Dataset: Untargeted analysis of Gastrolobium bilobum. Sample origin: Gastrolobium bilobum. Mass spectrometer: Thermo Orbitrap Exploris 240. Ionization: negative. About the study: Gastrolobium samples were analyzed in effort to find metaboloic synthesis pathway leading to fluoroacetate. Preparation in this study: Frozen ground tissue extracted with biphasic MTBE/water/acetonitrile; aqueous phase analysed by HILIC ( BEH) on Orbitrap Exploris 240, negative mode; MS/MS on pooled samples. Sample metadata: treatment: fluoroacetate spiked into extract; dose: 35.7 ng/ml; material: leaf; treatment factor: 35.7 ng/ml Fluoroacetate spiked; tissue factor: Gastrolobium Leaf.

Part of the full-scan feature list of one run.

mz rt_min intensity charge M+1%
215.0142 0.92 1.1e5 - -
149.0455 0.92 2.3e5 - -
173.0455 0.92 1.1e5 - -
212.0412 0.92 8.3e4 - -
337.0687 0.93 1.7e5 - -
230.0129 0.93 5.6e4 - -
194.0459 0.93 5.3e4 - -
191.9321 0.93 4.9e4 - -
364.0886 0.93 5.8e5 1 15
348.1020 0.93 1.2e5 1 27
175.0135 0.93 5.0e4 - -
172.0252 0.93 8.0e4 - -
99.0087 0.93 5.7e5 - -
150.0561 0.93 1.2e5 - -
339.0667 0.93 5.1e4 - -
466.1932 0.94 5.9e4 - -
501.1955 0.94 5.4e4 - -
452.2143 0.94 1.3e5 1 22
423.1794 0.94 1.1e5 - -
192.9287 0.94 9.0e4 - -
227.0600 0.94 6.1e4 - -
433.2080 0.94 3.5e5 1 27
450.1981 0.94 3.3e5 1 23
435.2240 0.94 2.5e5 - -
349.0776 0.95 1.1e5 - -
173.0819 0.95 5.9e4 - -
315.8843 0.95 5.5e4 - -
253.0313 0.95 1.3e5 - -
436.2271 0.95 6.2e4 - -
449.2031 0.96 7.6e4 - -
340.9215 0.96 8.7e4 - -
292.0310 0.96 2.8e5 - -
118.9925 0.96 1.4e5 - -
173.0050 0.96 4.9e4 - -
353.1089 0.97 1.4e5 - -
191.0561 0.97 8.9e4 - -
281.0991 0.97 1.1e5 - -
371.0044 0.97 6.6e4 - -
289.9240 0.98 6.3e4 - -
101.9414 0.98 4.8e4 - -
447.0935 0.98 1.2e5 - -
129.0226 0.98 6.7e4 - -
63.5042 0.98 6.0e4 - -
227.0555 0.98 1.2e5 - -
126.9050 0.98 8.7e4 - -
68.0142 0.98 5.9e4 - -
257.9869 0.98 1.4e5 - -
227.0078 0.98 1.1e5 - -
273.9607 0.98 6.5e4 - -
57.9757 0.98 5.4e4 - -
199.9603 0.98 5.3e4 - -
160.0616 0.98 4.8e4 - -
75.0087 0.99 9.5e4 - -
80.9166 0.99 1.1e5 - -
332.9493 0.99 8.8e4 - -
230.9676 0.99 7.8e4 - -
345.9633 0.99 6.8e4 - -
183.9865 0.99 6.6e4 - -
218.1034 0.99 6.3e5 - -
392.1199 0.99 3.1e5 - -
280.9158 0.99 1.1e5 - -
130.0225 0.99 2.1e5 - -
307.9348 0.99 1.6e5 - -
156.9754 1.00 6.7e4 - -
365.0725 1.00 3.6e5 - -
80.9168 1.00 2.2e5 - -
80.9748 1.00 1.2e5 - -
227.0155 1.00 1.1e5 - -
227.0593 1.00 1.7e5 - -
383.0799 1.00 1.2e5 - -
318.9320 1.00 1.1e5 - -
150.0560 1.00 8.8e4 - -
411.1337 1.01 1.8e5 - -
56.7494 1.01 7.9e4 - -
435.9583 1.01 2.6e5 - -
308.9555 1.01 1.9e5 - -
554.9966 1.01 1.8e5 - -
367.0884 1.01 1.4e5 - -
113.9911 1.01 1.2e5 - -
231.9244 1.01 1.1e5 - -
369.0075 1.02 1.2e5 - -
66.0098 1.02 1.0e5 - -
405.0061 1.02 1.7e5 - -
423.1065 1.02 1.1e5 - -
182.9939 1.02 1.1e5 - -
256.9706 1.03 3.8e5 - -
116.9285 1.03 2.4e5 - -
308.9842 1.03 2.4e5 - -
307.9343 1.03 1.6e5 - -
324.9581 1.03 1.5e5 - -
337.0191 1.03 1.3e5 - -
173.0456 1.03 1.1e5 - -
71.0138 1.03 6.0e5 - -
220.7668 1.03 3.5e5 - -
235.9971 1.03 1.4e5 - -
101.0244 1.03 3.0e5 - -
253.9931 1.03 1.4e5 - -
259.0071 1.03 2.9e5 - -
448.9610 1.03 1.7e5 - -
78.9190 1.04 3.9e5 - -
230.9978 1.04 3.2e5 - -
415.0131 1.04 2.5e5 - -
430.9868 1.04 2.0e5 - -
288.9567 1.04 1.9e5 - -
78.9178 1.04 1.7e5 - -
197.0067 1.04 1.7e5 - -
63.5043 1.04 1.2e5 - -
309.0463 1.04 3.3e5 - -
190.0357 1.04 2.6e5 - -
418.9554 1.04 1.8e5 - -
401.9478 1.04 1.7e5 - -
381.0307 1.04 1.2e5 - -
130.0227 1.04 2.9e5 - -
117.0193 1.04 1.8e5 - -
59.0133 1.04 1.3e5 - -
503.1958 1.05 1.9e5 - -
375.0160 1.05 1.4e5 - -
447.9589 1.05 5.5e5 - -
331.9478 1.05 5.0e5 - -
166.9962 1.05 4.7e5 - -
80.9169 1.05 4.1e5 - -
356.0128 1.05 3.0e5 - -
174.0169 1.05 2.7e5 - -
290.9544 1.05 1.5e5 - -
337.0189 1.05 1.1e5 - -
60.9931 1.05 8.0e4 - -
182.9701 1.05 2.8e5 - -
257.0230 1.05 1.5e5 - -
226.7610 1.05 1.4e5 - -
318.9323 1.05 1.4e5 - -
176.8173 1.05 5.0e5 - -
175.0133 1.05 3.5e5 - -
272.0260 1.05 2.1e5 - -
670.1340 1.05 1.2e5 - -
224.7628 1.06 5.2e5 - -
337.0779 1.06 2.3e5 - -
291.9468 1.06 1.5e5 - -
245.0070 1.06 1.5e5 - -
428.0320 1.06 1.0e5 - -
73.0295 1.06 2.9e5 - -
239.0296 1.06 2.5e5 - -
144.0019 1.06 2.3e5 - -
93.0206 1.06 1.7e5 - -
517.2114 1.06 1.5e5 - -
56.7495 1.06 1.1e5 - -
178.8153 1.06 6.1e5 - -
386.0729 1.06 4.9e5 - -
238.0091 1.06 2.0e5 - -
325.1847 1.06 1.5e5 - -
221.0188 1.06 1.5e5 - -
189.0041 1.06 1.4e5 - -
489.1797 1.06 1.2e5 - -
669.1309 1.06 3.1e5 - -
410.0213 1.06 2.5e5 - -
182.9832 1.06 1.2e5 - -
71.0138 1.07 6.3e5 - -
478.1074 1.07 2.1e5 - -
150.0560 1.07 1.2e5 - -
180.8129 1.07 3.5e5 - -
357.0049 1.07 2.1e5 - -
113.9900 1.07 1.1e5 - -
83.0138 1.07 3.2e5 - -
371.0653 1.07 1.8e5 - -
68.0017 1.07 1.5e5 - -
250.0027 1.08 2.7e5 - -
307.0172 1.08 2.4e5 - -
220.0180 1.08 6.0e5 - -
145.0142 1.08 4.7e5 - -
147.0299 1.08 3.5e5 - -
366.0545 1.08 1.1e5 - -
397.0449 1.08 8.3e4 - -
275.0411 1.08 1.2e5 - -
182.9939 1.08 1.0e5 - -
337.0189 1.08 1.2e5 - -
291.0350 1.08 1.0e5 - -
213.0161 1.08 7.4e4 - -
177.0405 1.09 2.5e5 - -
351.0573 1.09 1.3e5 - -
234.8322 1.09 1.2e5 - -
368.0619 1.09 8.1e4 - -
322.1144 1.09 7.7e4 - -
382.0627 1.09 2.1e5 - -
118.9926 1.09 1.7e5 - -
304.0287 1.09 1.1e5 - -
282.0550 1.09 5.2e4 - -
364.0523 1.10 4.0e5 - -
336.9990 1.10 3.1e5 - -
321.0828 1.10 5.6e4 - -
263.0405 1.10 1.4e5 - -
159.0299 1.10 1.1e5 - -
161.0821 1.10 5.7e4 - -
291.9479 1.10 5.5e4 - -
281.0513 1.10 3.3e5 - -
211.0935 1.10 6.9e4 - -
267.0359 1.10 6.4e4 - -
339.1046 1.11 1.1e5 - -
367.0886 1.11 5.8e4 - -
353.1089 1.11 1.5e5 - -
383.0801 1.11 8.3e4 - -
308.9839 1.11 7.3e4 - -
280.0310 1.11 2.0e5 - -
240.0361 1.11 1.5e5 - -
163.0248 1.11 1.3e5 - -
288.9495 1.11 5.2e4 - -
335.0622 1.12 7.7e4 - -
68.9958 1.12 6.5e4 - -
433.2080 1.12 2.6e5 - -
173.0456 1.12 1.2e5 - -
289.9241 1.12 7.0e4 - -
242.0670 1.12 2.2e5 1 23
324.9577 1.12 4.8e4 - -
434.0941 1.12 2.1e5 - -
226.0124 1.12 8.2e4 - -
226.9817 1.12 8.1e4 - -
551.2710 1.13 2.5e5 1 33
450.1982 1.13 2.2e5 - -
228.0837 1.13 1.1e5 - -
423.1789 1.13 5.6e4 - -
254.0329 1.13 2.1e5 - -
307.9347 1.13 1.1e5 - -
369.0861 1.13 7.8e4 - -
215.0924 1.13 6.1e4 - -
362.8754 1.13 5.7e4 - -
63.5042 1.13 5.5e4 - -
183.9870 1.13 5.0e4 - -
145.9235 1.13 4.8e4 - -
227.0564 1.13 9.9e4 - -
390.8699 1.13 6.1e4 - -
61.9891 1.13 5.2e4 - -
256.0197 1.13 6.2e5 - -
128.9596 1.13 1.4e5 - -
173.0047 1.13 8.4e4 - -
245.0069 1.13 8.3e4 - -
254.0289 1.14 1.7e5 - -
280.9156 1.14 1.3e5 - -
568.2613 1.14 1.3e5 - -
340.9214 1.14 1.1e5 - -
257.9869 1.14 6.2e4 - -
120.0316 1.14 1.7e5 - -
230.9980 1.14 9.4e4 - -
79.0176 1.14 6.8e4 - -
306.0685 1.14 5.1e4 - -
287.1500 1.14 8.7e4 - -
412.1460 1.14 7.0e4 - -
178.8152 1.14 1.0e5 - -
272.0260 1.15 3.0e5 - -
311.1347 1.15 6.9e4 - -
184.0364 1.15 6.1e4 - -
146.0347 1.15 5.6e4 - -
417.0788 1.15 1.6e5 - -
129.9364 1.15 1.2e5 - -
351.0570 1.15 5.3e4 - -
254.0014 1.15 1.4e5 - -
296.9814 1.15 9.9e4 - -
244.0656 1.15 1.9e5 - -
253.9931 1.15 7.0e4 - -
176.8174 1.16 5.7e4 - -
323.0233 1.16 9.1e4 - -
238.0090 1.16 6.7e4 - -
143.0350 1.16 5.9e4 - -
308.0626 1.16 1.8e5 - -
441.1613 1.16 1.3e5 - -
342.9870 1.16 1.1e5 - -
388.9925 1.16 7.1e4 - -
129.9758 1.16 9.5e4 - -
311.0498 1.16 7.5e4 - -
439.1823 1.17 7.8e4 - -
316.7390 1.17 5.5e4 - -
390.8702 1.17 5.4e4 - -
57.9757 1.17 5.3e4 - -
188.8614 1.17 4.8e4 - -
391.1360 1.17 1.4e5 - -
317.0880 1.17 1.4e5 - -
436.8749 1.17 8.6e4 - -
257.0230 1.17 6.4e4 - -
290.0715 1.17 3.1e5 1 18
236.0126 1.17 5.9e4 - -
326.1176 1.17 6.3e4 - -
427.1919 1.17 6.1e4 - -
407.0519 1.18 1.5e5 - -
191.9319 1.18 7.2e4 - -
173.0455 1.18 6.2e4 - -
190.9223 1.18 5.3e4 - -
147.0663 1.18 4.0e5 - -
149.0455 1.18 3.8e5 - -
321.0827 1.18 6.7e4 - -
238.0090 1.18 6.0e4 - -
129.0193 1.18 6.1e5 - -
325.1141 1.18 3.6e5 - -
325.0777 1.18 1.6e5 - -
68.9958 1.18 1.0e5 - -
131.0350 1.18 7.4e4 - -
185.0222 1.19 1.3e5 - -
133.0507 1.19 6.8e4 - -
315.0853 1.19 1.0e5 - -
328.0788 1.19 8.1e4 - -
227.0542 1.19 7.2e4 - -
393.1016 1.19 8.3e4 - -
196.0543 1.19 6.6e4 - -
235.9972 1.19 4.9e4 - -
212.0412 1.19 1.5e5 - -
449.2029 1.19 1.1e5 - -
325.1845 1.20 6.9e4 - -
145.9418 1.20 6.2e4 - -
146.9660 1.20 6.4e5 - -
496.2401 1.20 8.6e4 - -
227.0605 1.20 7.5e4 - -
479.2497 1.20 6.2e4 - -
379.0998 1.20 5.3e4 - -
253.0314 1.20 2.0e5 - -
84.0091 1.20 1.3e5 - -
124.9840 1.20 1.0e5 - -
146.0347 1.20 5.8e4 - -
195.9060 1.20 4.8e4 - -
467.1960 1.20 4.7e4 - -
258.0255 1.21 3.6e5 1 10
240.0361 1.21 6.9e4 - -
209.0667 1.21 6.0e4 - -
243.8992 1.21 3.3e5 - -
212.8848 1.21 2.0e5 - -
224.9088 1.21 1.7e5 - -
466.1930 1.21 1.7e5 - -
245.8949 1.21 1.6e5 - -
68.0142 1.21 6.8e4 - -
207.9186 1.21 2.6e5 - -
425.1949 1.22 1.6e5 1 35
314.0518 1.22 1.6e5 - -
68.9958 1.22 1.0e5 - -
239.9035 1.22 9.2e4 - -
213.8832 1.22 8.0e4 - -
161.8846 1.22 6.2e4 - -
267.9546 1.22 6.2e4 - -
547.1568 1.22 5.0e4 - -
447.0935 1.22 1.4e5 - -
240.9021 1.22 1.0e5 - -
227.0556 1.22 8.5e4 - -
316.7390 1.22 7.4e4 - -
510.0891 1.22 6.5e4 - -
50.2463 1.22 5.7e4 - -
265.8773 1.22 5.3e4 - -
175.9813 1.22 4.9e4 - -
197.9632 1.22 4.9e4 - -
122.0248 1.22 1.8e5 - -
188.8946 1.22 7.6e4 - -
163.9288 1.22 7.3e4 - -
162.9399 1.22 6.0e4 - -
358.0816 1.22 5.1e4 - -
464.1775 1.22 5.1e4 - -
444.1723 1.22 1.3e5 - -
248.9218 1.22 1.1e5 - -
503.2115 1.22 9.2e4 - -
325.1504 1.22 6.0e4 - -
188.9419 1.22 5.5e4 - -
186.8976 1.23 1.6e5 - -
215.8803 1.23 8.0e4 - -
118.9926 1.23 1.9e5 - -
298.0779 1.23 8.1e4 - -
68.9959 1.23 7.5e4 - -
144.9433 1.23 5.8e4 - -
171.9469 1.23 4.8e4 - -
102.9488 1.23 1.3e5 - -
326.1092 1.23 1.2e5 - -
299.9190 1.23 5.3e4 - -
378.1042 1.23 5.0e4 - -
394.0993 1.23 1.6e5 1 24
461.1664 1.23 1.5e5 - -
168.8872 1.23 9.5e4 - -
227.0600 1.23 9.0e4 - -
478.1566 1.24 2.7e5 - -
377.1087 1.24 1.6e5 - -
340.1250 1.24 1.3e5 - -
331.1037 1.24 9.6e4 - -
309.1193 1.24 9.5e4 - -
323.1349 1.24 1.5e5 - -
311.1349 1.24 5.7e4 - -
328.1250 1.24 7.6e4 - -
479.1603 1.24 6.4e4 - -
489.1978 1.24 5.6e4 - -
551.2710 1.25 2.6e5 1 36
506.1880 1.25 1.3e5 - -
326.8302 1.25 5.5e4 - -
99.0088 1.25 6.0e5 - -
458.1517 1.25 3.5e5 1 24
568.2610 1.25 2.6e5 1 28
495.1470 1.25 9.7e4 - -
68.9958 1.25 8.6e4 - -
431.1326 1.25 6.3e4 - -
541.2423 1.25 5.7e4 - -
376.8125 1.25 6.2e4 - -
254.0218 1.25 1.7e5 - -
194.9243 1.25 6.6e4 - -
227.0019 1.25 4.9e4 - -
231.9374 1.25 4.8e4 - -
189.0768 1.26 1.5e5 - -
192.9287 1.26 1.5e5 - -
228.9997 1.26 7.8e4 - -
136.9098 1.26 6.7e4 - -
91.0240 1.26 5.2e4 - -
197.0092 1.26 4.8e4 - -
226.9092 1.26 5.8e4 - -
